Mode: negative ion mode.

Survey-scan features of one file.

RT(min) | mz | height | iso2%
19.12 | 101.953 | 4.1e0 | -
19.13 | 162.898 | 1.2e1 | -
19.13 | 160.891 | 1.0e1 | -
19.13 | 344.888 | 2.0e0 | -
19.14 | 183.012 | 1.2e1 | -
19.15 | 174.882 | 8.1e0 | -
19.15 | 401.819 | 3.8e0 | -
19.15 | 190.929 | 2.0e1 | -
19.15 | 118.990 | 8.1e0 | -
19.17 | 105.934 | 6.1e0 | -
19.17 | 158.897 | 5.1e0 | -
19.19 | 658.644 | 3.0e0 | -
19.20 | 263.867 | 1.6e1 | -
19.20 | 465.775 | 3.0e0 | -
19.20 | 162.986 | 2.0e1 | -
19.20 | 116.932 | 1.9e1 | -
19.22 | 164.897 | 9.1e0 | -
19.22 | 156.895 | 6.1e0 | -
19.22 | 132.867 | 5.1e0 | -
19.23 | 274.861 | 3.0e0 | -
19.24 | 183.017 | 1.6e1 | -
19.25 | 542.704 | 2.0e0 | -
19.26 | 118.997 | 8.1e0 | -
19.26 | 345.855 | 3.0e0 | -
19.26 | 146.941 | 2.1e1 | -
19.26 | 128.928 | 5.2e0 | -
19.26 | 497.748 | 2.0e0 | -
19.27 | 134.983 | 1.2e1 | -
19.27 | 261.867 | 5.1e0 | -
19.27 | 376.798 | 4.1e0 | -
19.27 | 554.780 | 2.0e0 | -
19.29 | 162.893 | 1.4e1 | -
19.29 | 117.935 | 7.1e0 | -
19.30 | 100.931 | 5.1e0 | -
19.30 | 210.948 | 5.1e0 | -
19.31 | 173.872 | 1.4e1 | -
19.31 | 174.882 | 7.1e0 | -
19.31 | 172.878 | 4.1e0 | -
19.31 | 134.987 | 1.2e1 | -
19.31 | 229.022 | 5.1e0 | -
